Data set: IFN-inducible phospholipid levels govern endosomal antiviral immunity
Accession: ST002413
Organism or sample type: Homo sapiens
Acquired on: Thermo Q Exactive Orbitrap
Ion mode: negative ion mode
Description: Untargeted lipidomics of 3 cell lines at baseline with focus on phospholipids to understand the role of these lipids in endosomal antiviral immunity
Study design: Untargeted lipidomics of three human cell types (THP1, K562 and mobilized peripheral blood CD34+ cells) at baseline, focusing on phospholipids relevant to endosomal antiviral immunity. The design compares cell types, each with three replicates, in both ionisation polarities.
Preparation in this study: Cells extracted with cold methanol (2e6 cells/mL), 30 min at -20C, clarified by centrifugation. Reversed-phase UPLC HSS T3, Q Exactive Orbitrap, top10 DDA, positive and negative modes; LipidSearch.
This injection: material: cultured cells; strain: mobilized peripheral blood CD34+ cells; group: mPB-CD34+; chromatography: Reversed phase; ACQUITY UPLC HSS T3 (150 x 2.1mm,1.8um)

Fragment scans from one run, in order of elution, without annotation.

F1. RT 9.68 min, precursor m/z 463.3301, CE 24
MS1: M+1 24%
59.0126 / 1.000
61.9870 / 0.534
92.0759 / 0.197
330.0338 / 0.138
229.7884 / 0.128

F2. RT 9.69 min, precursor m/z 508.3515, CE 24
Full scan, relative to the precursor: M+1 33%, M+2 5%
61.9870 / 1.000
59.0125 / 0.457
162.1325 / 0.155
228.9943 / 0.151
255.1678 / 0.139
238.7957 / 0.129
86.9255 / 0.126

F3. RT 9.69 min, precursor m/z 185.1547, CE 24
185.1544 / 1.000
115.9194 / 0.280
59.0123 / 0.244
61.9869 / 0.212
83.0238 / 0.122
182.0553 / 0.114
60.0343 / 0.090

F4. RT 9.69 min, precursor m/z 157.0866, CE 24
115.9196 / 1.000
100.9325 / 0.317
113.9252 / 0.246
157.0863 / 0.150
98.9378 / 0.090
59.0124 / 0.068
89.0232 / 0.055
57.9743 / 0.045
99.9245 / 0.036
113.0958 / 0.032
116.9273 / 0.025
139.0759 / 0.025
57.0333 / 0.024
126.1400 / 0.021

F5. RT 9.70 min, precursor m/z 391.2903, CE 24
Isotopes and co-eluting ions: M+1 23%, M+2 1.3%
59.0125 / 1.000
60.0159 / 0.021

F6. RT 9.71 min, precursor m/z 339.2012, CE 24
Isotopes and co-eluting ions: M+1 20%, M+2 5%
339.2007 / 1.000
61.9868 / 0.032
183.0115 / 0.020
92.0768 / 0.018
59.0124 / 0.012

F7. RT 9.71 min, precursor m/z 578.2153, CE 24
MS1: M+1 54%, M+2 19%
61.9869 / 1.000
544.8607 / 0.167
147.9706 / 0.164
256.8726 / 0.160
120.9431 / 0.139
274.7897 / 0.136
132.9049 / 0.129
61.8944 / 0.117

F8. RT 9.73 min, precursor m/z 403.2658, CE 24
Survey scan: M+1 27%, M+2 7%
403.2654 / 1.000
269.0348 / 0.060
336.7905 / 0.050
142.8497 / 0.049
326.8207 / 0.049
351.3592 / 0.048
61.9870 / 0.047
94.9987 / 0.043
84.0453 / 0.041

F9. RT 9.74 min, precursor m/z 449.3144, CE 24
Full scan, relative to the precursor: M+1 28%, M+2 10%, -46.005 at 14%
54.9519 / 1.000
196.9460 / 0.996
61.9870 / 0.951
135.1029 / 0.860

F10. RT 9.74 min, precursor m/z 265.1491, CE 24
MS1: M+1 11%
265.1490 / 1.000
61.9869 / 0.220
260.1390 / 0.180
166.9137 / 0.179
111.9569 / 0.174
61.9148 / 0.146

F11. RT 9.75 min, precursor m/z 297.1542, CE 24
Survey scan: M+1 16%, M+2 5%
297.1538 / 1.000
221.4685 / 0.022
243.6711 / 0.021
116.8076 / 0.019
56.1469 / 0.018

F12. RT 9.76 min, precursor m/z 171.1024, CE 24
171.1022 / 1.000
61.9870 / 0.212
127.1119 / 0.196
125.8915 / 0.173
168.9891 / 0.168
59.0124 / 0.143
92.0718 / 0.093
68.9726 / 0.085
122.0945 / 0.074
57.9437 / 0.068
